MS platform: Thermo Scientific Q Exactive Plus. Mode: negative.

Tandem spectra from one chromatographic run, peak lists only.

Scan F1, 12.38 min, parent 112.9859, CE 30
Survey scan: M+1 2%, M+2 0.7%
mz	intensity
56.7931	93.3
60.9212	92.9
88.2045	100.0

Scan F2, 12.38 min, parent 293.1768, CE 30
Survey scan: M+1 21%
mz	intensity
71.0140	9.2
192.1158	3.0
220.1473	36.0
221.1551	100.0
222.1588	5.4
236.1059	97.6
237.1091	5.6
293.1773	35.4

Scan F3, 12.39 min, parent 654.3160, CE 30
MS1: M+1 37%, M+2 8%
mz	intensity
61.9885	100.0
120.0819	2.1
124.0768	2.4
257.1666	4.8
591.3194	11.0

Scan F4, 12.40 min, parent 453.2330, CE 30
mz	intensity
96.9602	24.4
407.2809	100.0
408.2843	9.5
453.2322	39.3

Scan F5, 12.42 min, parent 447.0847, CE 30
mz	intensity
61.9886	36.5
73.0297	100.0
78.9593	22.1
403.2879	70.5
447.0843	24.6

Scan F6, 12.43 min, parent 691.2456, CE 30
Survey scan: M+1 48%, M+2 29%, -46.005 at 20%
mz	intensity
50.9876	7.9
61.9885	12.3
68.0493	63.5
78.9593	11.4
120.9878	8.4
152.9960	11.8
178.9465	8.3
255.2345	39.7
256.2392	9.1
343.0756	100.0
397.0819	10.3
425.0844	19.4
432.1740	22.0
463.7581	9.8
476.1663	64.4
520.1539	28.0
645.2390	96.7
646.2403	17.6
691.2469	22.3

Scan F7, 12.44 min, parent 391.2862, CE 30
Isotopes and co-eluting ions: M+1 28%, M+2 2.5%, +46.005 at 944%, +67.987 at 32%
mz	intensity
67.9202	1.7
391.2866	100.0

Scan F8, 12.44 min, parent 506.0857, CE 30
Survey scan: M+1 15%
mz	intensity
61.9885	100.0
121.0299	2.2
243.0271	3.5
263.0334	3.2
283.0405	2.3
323.0524	3.5
343.0575	3.5
363.0655	2.4
383.0707	2.8
428.2131	2.1
443.0912	19.0

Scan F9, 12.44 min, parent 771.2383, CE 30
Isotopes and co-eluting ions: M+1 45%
mz	intensity
57.0614	93.7
174.9109	89.1
191.0212	95.6
213.0091	100.0
360.9679	99.0
453.4621	87.7
758.0079	96.1
767.5776	98.2

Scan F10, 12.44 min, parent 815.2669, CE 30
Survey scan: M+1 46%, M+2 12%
mz	intensity
97.1231	32.2
134.8703	42.5
135.0717	31.8
344.7145	37.8
357.0179	32.1
407.2802	100.0
772.7570	56.7

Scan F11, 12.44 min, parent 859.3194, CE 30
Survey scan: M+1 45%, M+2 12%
mz	intensity
69.8038	35.9
70.6278	34.0
157.5452	32.0
185.4249	38.0
407.2831	100.0
468.8957	34.0
768.3251	40.4

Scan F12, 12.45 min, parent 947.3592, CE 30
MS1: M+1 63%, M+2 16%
mz	intensity
118.6834	80.8
136.1842	79.6
136.4177	76.7
150.8612	74.9
303.6024	100.0
707.9296	98.2

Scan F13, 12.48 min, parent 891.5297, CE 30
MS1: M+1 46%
mz	intensity
71.0139	14.0
75.0090	18.6
85.0298	9.5
89.0246	18.2
97.9297	9.0
113.0247	9.1
125.0252	11.3
313.8922	9.2
530.6418	10.4
772.8348	11.2
891.5284	100.0

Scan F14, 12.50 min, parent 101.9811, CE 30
mz	intensity
58.2401	15.0
62.7494	13.7
65.0861	14.1
68.0731	100.0
97.4396	52.0

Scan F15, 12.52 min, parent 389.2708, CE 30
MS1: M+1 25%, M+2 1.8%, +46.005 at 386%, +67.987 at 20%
mz	intensity
389.1658	0.7
389.1872	0.6
389.2705	100.0
389.3543	0.5
389.3756	0.8

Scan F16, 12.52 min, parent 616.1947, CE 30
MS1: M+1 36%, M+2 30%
mz	intensity
61.9884	3.6
70.9962	12.6
73.0297	5.5
82.9962	10.6
99.0275	37.9
100.0311	2.7
113.0069	6.5
133.0659	3.8
143.0175	100.0
144.0211	3.1
160.0203	33.8
161.0282	33.8
293.0620	3.4
418.0870	2.6
430.0878	3.4
450.0923	6.0
472.1699	12.8
519.5994	2.4
580.3005	2.7
616.1942	34.2

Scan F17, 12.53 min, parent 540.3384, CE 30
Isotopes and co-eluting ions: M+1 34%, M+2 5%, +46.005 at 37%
mz	intensity
60.0369	1.7
60.0403	5.4
68.0143	0.5
68.0183	1.9
79.9575	0.7
135.0860	0.8
540.3385	100.0

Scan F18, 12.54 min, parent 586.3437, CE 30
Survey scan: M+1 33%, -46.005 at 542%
mz	intensity
61.9884	3.1
70.9118	1.6
79.9535	1.5
79.9574	10.9
105.0959	1.7
124.0079	8.5
128.9014	1.7
262.0789	1.6
524.5128	1.9
577.8932	1.7
586.3420	100.0

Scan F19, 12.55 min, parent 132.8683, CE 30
mz	intensity
52.1022	84.0
70.5031	100.0
75.5894	80.1
89.5499	79.5
89.7511	75.0
98.6977	92.6
107.8733	79.7

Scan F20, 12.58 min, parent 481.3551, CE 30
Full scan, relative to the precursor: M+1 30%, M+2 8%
mz	intensity
61.9885	75.1
68.0115	92.0
68.0154	35.9
92.9890	18.2
96.9602	100.0
112.9984	18.6
274.0098	19.9

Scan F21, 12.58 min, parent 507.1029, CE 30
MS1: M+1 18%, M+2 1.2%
mz	intensity
59.0140	2.3
61.9886	19.0
68.0850	15.1
140.0123	2.7
163.0770	2.7
211.0372	3.0
223.0374	7.6
239.0323	12.5
243.0436	26.8
247.0204	5.7
257.0435	3.8
259.0385	9.5
263.0495	16.5
267.0267	37.5
283.0559	8.0
287.0015	4.3
287.0331	81.0
287.0638	4.1
288.0366	3.9
307.0392	49.3
315.2563	2.9
327.0460	45.3
347.0518	37.9
367.0587	56.9
368.0615	4.3
387.0644	62.6
407.0706	27.4
427.0771	25.8
447.0839	23.6
467.0877	5.3
487.0973	14.2
507.1022	100.0

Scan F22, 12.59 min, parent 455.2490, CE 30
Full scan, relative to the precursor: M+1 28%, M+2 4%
mz	intensity
96.9602	35.6
455.2482	100.0

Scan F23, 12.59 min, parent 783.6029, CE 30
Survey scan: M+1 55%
mz	intensity
391.2862	100.0
392.2896	14.2
409.2965	7.4
783.6033	7.3

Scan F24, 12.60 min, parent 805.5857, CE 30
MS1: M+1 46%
mz	intensity
67.9327	29.6
80.9688	3.7
82.9770	4.2
179.8534	4.1
391.2868	55.0
392.2903	10.2
393.2931	6.0
409.2992	5.2
772.8449	4.5
805.5825	100.0

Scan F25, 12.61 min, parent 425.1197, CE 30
mz	intensity
80.9963	23.3
99.0820	20.8
101.0251	33.9
175.0455	27.3
203.0171	25.8
227.2036	49.4
228.2065	43.0
363.2923	42.0
381.3016	47.1
407.2828	100.0

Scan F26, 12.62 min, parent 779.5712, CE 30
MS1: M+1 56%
mz	intensity
389.2706	100.0
390.2739	12.9
407.2810	2.2

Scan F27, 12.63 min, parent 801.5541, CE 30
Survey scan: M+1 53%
mz	intensity
89.0623	8.8
389.2705	88.3
390.2752	14.2
563.8398	7.6
801.5543	100.0

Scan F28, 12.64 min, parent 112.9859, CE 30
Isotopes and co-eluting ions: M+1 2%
mz	intensity
70.4193	100.0
76.5085	70.7
79.8618	63.2

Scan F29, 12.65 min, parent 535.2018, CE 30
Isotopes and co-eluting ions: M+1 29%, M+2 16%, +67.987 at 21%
mz	intensity
51.0450	2.4
78.9590	3.1
96.9602	4.4
99.0794	2.3
389.2728	7.0
439.9440	2.5
445.2061	100.0
446.2080	8.5
461.2025	5.1
489.1958	62.0
490.2015	5.7
535.2032	35.6

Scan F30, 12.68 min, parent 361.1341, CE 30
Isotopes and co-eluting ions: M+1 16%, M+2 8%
mz	intensity
63.9628	0.6
68.0493	2.6
68.0534	2.5
79.9573	0.9
98.0135	0.6
220.9567	0.7
277.0381	3.5
343.1234	1.6
345.1026	2.4
359.1198	0.8
361.1339	100.0
